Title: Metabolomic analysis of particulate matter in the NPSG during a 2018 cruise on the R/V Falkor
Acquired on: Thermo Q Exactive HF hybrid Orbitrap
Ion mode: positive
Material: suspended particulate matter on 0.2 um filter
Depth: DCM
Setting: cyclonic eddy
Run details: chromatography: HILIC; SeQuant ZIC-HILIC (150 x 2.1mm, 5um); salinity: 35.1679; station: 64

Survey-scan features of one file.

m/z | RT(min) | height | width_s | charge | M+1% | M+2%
695.790 | 20.45 | 1.7e5 | 6 | - | - | -
767.308 | 20.45 | 1.6e5 | 9 | 2 | 80 | -
196.941 | 20.45 | 1.1e5 | 12 | - | - | -
398.849 | 20.45 | 8.8e4 | 5 | - | - | -
700.765 | 20.47 | 1.7e5 | 13 | - | - | -
784.742 | 20.47 | 1.2e5 | 13 | - | - | -
611.804 | 20.48 | 2.0e5 | 7 | - | - | -
725.819 | 20.48 | 1.5e5 | 26 | - | - | -
444.855 | 20.48 | 1.4e5 | 13 | - | - | -
112.087 | 20.48 | 1.3e5 | 27 | - | - | -
448.864 | 20.48 | 1.3e5 | 6 | - | - | -
139.095 | 20.48 | 1.2e5 | 10 | - | - | -
139.076 | 20.48 | 1.1e5 | 7 | - | - | -
202.918 | 20.48 | 9.0e4 | 13 | - | - | -
711.758 | 20.49 | 1.3e5 | 9 | - | - | -
360.897 | 20.49 | 1.3e5 | 25 | - | - | -
877.748 | 20.49 | 1.3e5 | 7 | - | - | -
697.822 | 20.51 | 1.8e5 | 12 | - | - | -
578.833 | 20.51 | 1.6e5 | 45 | - | - | -
846.749 | 20.51 | 1.2e5 | 11 | - | - | -
754.785 | 20.52 | 3.6e5 | 49 | - | - | -
714.767 | 20.52 | 2.5e5 | 11 | - | - | -
715.798 | 20.52 | 2.0e5 | 31 | - | - | -
537.875 | 20.54 | 1.9e5 | 24 | - | - | -
731.761 | 20.54 | 1.8e5 | 10 | - | - | -
129.030 | 20.54 | 1.5e5 | 4 | - | - | -
736.747 | 20.55 | 1.9e5 | 65 | - | - | -
171.113 | 20.55 | 1.0e5 | 7 | - | - | -
622.359 | 20.57 | 1.9e5 | 30 | - | - | -
706.777 | 20.57 | 1.1e5 | 5 | - | - | -
311.146 | 20.57 | 1.1e5 | 11 | - | - | -
544.856 | 20.57 | 9.5e4 | 10 | - | - | -
202.180 | 20.57 | 9.3e4 | 6 | - | - | -
692.785 | 20.58 | 3.4e5 | 59 | - | - | -
841.771 | 20.58 | 2.8e5 | 20 | - | - | -
881.790 | 20.58 | 2.7e5 | 40 | - | - | -
631.815 | 20.58 | 2.3e5 | 20 | - | - | -
790.824 | 20.58 | 1.7e5 | 32 | - | - | -
624.330 | 20.58 | 1.5e5 | 20 | - | - | -
761.293 | 20.58 | 1.5e5 | 8 | - | - | -
851.792 | 20.58 | 1.4e5 | 9 | - | - | -
72.081 | 20.58 | 1.2e5 | 8 | - | - | -
526.835 | 20.60 | 3.0e5 | 16 | - | - | -
674.749 | 20.60 | 2.9e5 | 50 | - | - | -
477.843 | 20.60 | 2.4e5 | 26 | - | - | -
591.358 | 20.60 | 2.1e5 | 25 | - | - | -
74.061 | 20.60 | 1.8e5 | 20 | - | - | -
315.907 | 20.60 | 1.4e5 | 8 | - | - | -
334.898 | 20.60 | 1.3e5 | 27 | - | - | -
143.049 | 20.60 | 1.3e5 | 9 | - | - | -
75.056 | 20.60 | 1.2e5 | 21 | - | - | -
704.807 | 20.61 | 2.7e5 | 35 | - | - | -
128.845 | 20.61 | 2.2e5 | 26 | - | - | -
750.802 | 20.61 | 1.4e5 | 16 | - | - | -
666.821 | 20.61 | 1.4e5 | 5 | - | - | -
549.804 | 20.61 | 1.3e5 | 6 | - | - | -
276.941 | 20.61 | 1.3e5 | 12 | - | - | -
152.949 | 20.61 | 1.2e5 | 9 | - | - | -
652.761 | 20.63 | 3.6e5 | 46 | - | - | -
227.390 | 20.63 | 2.0e5 | 33 | - | - | -
780.714 | 20.63 | 1.7e5 | 14 | - | - | -
386.888 | 20.63 | 1.3e5 | 13 | - | - | -
608.777 | 20.64 | 2.9e5 | 52 | - | - | -
839.799 | 20.64 | 2.5e5 | 57 | - | - | -
758.727 | 20.64 | 1.6e5 | 48 | - | - | -
721.777 | 20.64 | 1.4e5 | 11 | - | - | -
97.077 | 20.64 | 1.3e5 | 10 | - | - | -
886.764 | 20.66 | 1.9e5 | 19 | - | - | -
708.312 | 20.66 | 1.8e5 | 14 | - | - | -
532.834 | 20.66 | 1.5e5 | 20 | - | - | -
892.781 | 20.67 | 2.0e5 | 19 | - | - | -
237.110 | 20.67 | 1.7e5 | 82 | - | - | -
295.152 | 20.67 | 9.1e4 | 8 | - | - | -
292.875 | 20.69 | 2.0e5 | 10 | - | - | -
506.874 | 20.69 | 1.8e5 | 7 | - | - | -
589.824 | 20.69 | 1.8e5 | 21 | - | - | -
139.095 | 20.69 | 1.1e5 | 8 | - | - | -
510.852 | 20.70 | 2.5e5 | 29 | - | - | -
876.277 | 20.70 | 2.0e5 | 6 | - | - | -
779.771 | 20.70 | 1.4e5 | 14 | - | - | -
151.035 | 20.70 | 1.3e5 | 15 | - | - | -
128.877 | 20.70 | 1.3e5 | 11 | - | - | -
142.967 | 20.70 | 1.2e5 | 11 | - | - | -
781.804 | 20.71 | 2.1e5 | 30 | - | - | -
398.847 | 20.71 | 1.4e5 | 16 | - | - | -
60.064 | 20.71 | 1.2e5 | 9 | - | - | -
94.547 | 20.73 | 3.3e5 | 7 | - | - | -
622.859 | 20.73 | 1.4e5 | 9 | - | - | -
242.914 | 20.73 | 1.3e5 | 17 | - | - | -
582.339 | 20.73 | 1.3e5 | 14 | - | - | -
664.850 | 20.74 | 1.9e5 | 36 | - | - | -
647.780 | 20.76 | 2.1e5 | 27 | - | - | -
810.771 | 20.76 | 1.7e5 | 16 | - | - | -
254.914 | 20.76 | 1.7e5 | 11 | - | - | -
820.730 | 20.76 | 1.6e5 | 22 | - | - | -
360.923 | 20.76 | 1.5e5 | 23 | - | - | -
604.319 | 20.76 | 1.4e5 | 19 | - | - | -
803.287 | 20.76 | 1.3e5 | 7 | - | - | -
708.813 | 20.76 | 1.2e5 | 17 | - | - | -
360.897 | 20.76 | 1.1e5 | 4 | - | - | -
783.778 | 20.77 | 2.4e5 | 9 | - | - | -
780.836 | 20.77 | 2.3e5 | 47 | - | - | -
435.855 | 20.77 | 2.0e5 | 15 | - | - | -
773.757 | 20.77 | 1.9e5 | 14 | - | - | -
666.321 | 20.77 | 1.9e5 | 14 | - | - | -
664.789 | 20.77 | 1.7e5 | 10 | - | - | -
784.743 | 20.77 | 1.5e5 | 13 | - | - | -
725.320 | 20.77 | 1.4e5 | 5 | - | - | -
448.865 | 20.77 | 1.4e5 | 7 | - | - | -
865.786 | 20.79 | 1.8e5 | 19 | - | - | -
194.118 | 20.79 | 1.1e5 | 17 | - | - | -
316.921 | 20.80 | 1.5e5 | 18 | - | - | -
186.918 | 20.80 | 1.5e5 | 13 | - | - | -
780.714 | 20.80 | 1.4e5 | 15 | - | - | -
315.937 | 20.82 | 1.7e5 | 8 | - | - | -
386.888 | 20.82 | 1.4e5 | 10 | - | - | -
666.820 | 20.82 | 1.4e5 | 5 | - | - | -
631.815 | 20.82 | 1.1e5 | 11 | - | - | -
578.833 | 20.83 | 1.4e5 | 7 | - | - | -
506.874 | 20.85 | 1.8e5 | 11 | - | - | -
889.745 | 20.85 | 1.6e5 | 18 | - | - | -
110.072 | 20.85 | 1.3e5 | 8 | - | - | -
64.987 | 20.86 | 1.6e5 | 67 | - | - | -
112.087 | 20.86 | 1.3e5 | 6 | - | - | -
92.037 | 20.86 | 1.2e5 | 5 | - | - | -
684.797 | 20.88 | 2.2e5 | 19 | - | - | -
122.547 | 20.88 | 2.2e5 | 29 | - | - | -
874.805 | 20.88 | 2.2e5 | 9 | - | - | -
719.303 | 20.88 | 2.0e5 | 11 | - | - | -
677.313 | 20.88 | 2.0e5 | 13 | - | - | -
276.941 | 20.88 | 1.5e5 | 9 | - | - | -
101.071 | 20.88 | 1.4e5 | 7 | - | - | -
637.797 | 20.89 | 1.7e5 | 21 | - | - | -
248.931 | 20.91 | 2.4e5 | 23 | - | - | -
128.846 | 20.91 | 2.1e5 | 38 | - | - | -
776.766 | 20.91 | 1.3e5 | 23 | - | - | -
227.393 | 20.92 | 2.3e5 | 5 | - | - | -
883.764 | 20.92 | 1.7e5 | 5 | - | - | -
721.778 | 20.92 | 1.6e5 | 13 | - | - | -
421.871 | 20.92 | 1.5e5 | 7 | - | - | -
792.796 | 20.92 | 1.4e5 | 8 | - | - | -
673.807 | 20.94 | 2.3e5 | 31 | - | - | -
688.306 | 20.94 | 1.2e5 | 7 | - | - | -
656.834 | 20.95 | 3.1e5 | 62 | - | - | -
602.850 | 20.95 | 2.6e5 | 10 | - | - | -
458.876 | 20.95 | 1.5e5 | 10 | - | - | -
444.906 | 20.95 | 1.3e5 | 18 | - | - | -
106.046 | 20.95 | 1.2e5 | 8 | - | - | -
600.815 | 20.95 | 1.1e5 | 10 | - | - | -
865.787 | 20.96 | 3.1e5 | 11 | - | - | -
80.954 | 20.96 | 1.5e5 | 22 | - | - | -
768.779 | 20.96 | 1.5e5 | 12 | - | - | -
821.762 | 20.96 | 1.2e5 | 8 | - | - | -
895.785 | 20.98 | 2.5e5 | 49 | - | - | -
186.957 | 20.98 | 2.3e5 | 35 | - | - | -
275.940 | 20.98 | 2.1e5 | 38 | - | - | -
129.031 | 20.98 | 1.8e5 | 24 | - | - | -
118.065 | 20.98 | 1.4e5 | 6 | - | - | -
514.834 | 20.99 | 2.6e5 | 39 | - | - | -
567.843 | 20.99 | 1.5e5 | 7 | - | - | -
743.758 | 20.99 | 1.4e5 | 12 | - | - | -
848.719 | 21.01 | 2.7e5 | 33 | - | - | -
60.064 | 21.02 | 1.0e5 | 7 | - | - | -
870.703 | 21.04 | 3.0e5 | 36 | - | - | -
877.748 | 21.04 | 2.5e5 | 36 | - | - | -
647.781 | 21.04 | 2.5e5 | 29 | - | - | -
413.860 | 21.04 | 2.2e5 | 32 | - | - | -
719.304 | 21.04 | 1.6e5 | 8 | - | - | -
560.358 | 21.04 | 1.6e5 | 6 | - | - | -
227.392 | 21.05 | 2.4e5 | 4 | - | - | -
664.850 | 21.07 | 2.4e5 | 29 | - | - | -
554.816 | 21.08 | 3.1e5 | 25 | - | - | -
594.833 | 21.08 | 2.5e5 | 55 | - | - | -
740.818 | 21.08 | 2.0e5 | 58 | - | - | -
532.834 | 21.08 | 1.9e5 | 35 | - | - | -
784.745 | 21.08 | 1.7e5 | 8 | - | - | -
330.877 | 21.08 | 1.6e5 | 22 | - | - | -
209.942 | 21.08 | 1.4e5 | 49 | - | - | -
604.321 | 21.08 | 1.1e5 | 10 | - | - | -
689.775 | 21.11 | 3.5e5 | 13 | - | - | -
602.349 | 21.11 | 3.0e5 | 35 | - | - | -
700.766 | 21.11 | 2.9e5 | 46 | - | - | -
593.807 | 21.11 | 2.7e5 | 62 | - | - | -
881.791 | 21.11 | 2.1e5 | 16 | - | - | -
334.865 | 21.11 | 1.6e5 | 11 | - | - | -
444.855 | 21.11 | 1.3e5 | 5 | - | - | -
666.321 | 21.13 | 2.7e5 | 29 | - | - | -
719.805 | 21.13 | 1.9e5 | 9 | - | - | -
838.768 | 21.13 | 1.7e5 | 19 | - | - | -
152.071 | 21.13 | 1.2e5 | 6 | - | - | -
73.077 | 21.13 | 9.7e4 | 6 | - | - | -
659.779 | 21.14 | 2.9e5 | 53 | - | - | -
94.547 | 21.14 | 2.3e5 | 11 | - | - | -
102.975 | 21.14 | 2.2e5 | 36 | - | - | -
113.108 | 21.16 | 2.8e5 | 18 | - | - | -
616.816 | 21.16 | 2.3e5 | 21 | - | - | -
736.749 | 21.16 | 1.8e5 | 6 | - | - | -
677.312 | 21.16 | 1.7e5 | 18 | - | - | -
315.937 | 21.16 | 1.6e5 | 14 | - | - | -
851.293 | 21.16 | 1.5e5 | 6 | - | - | -
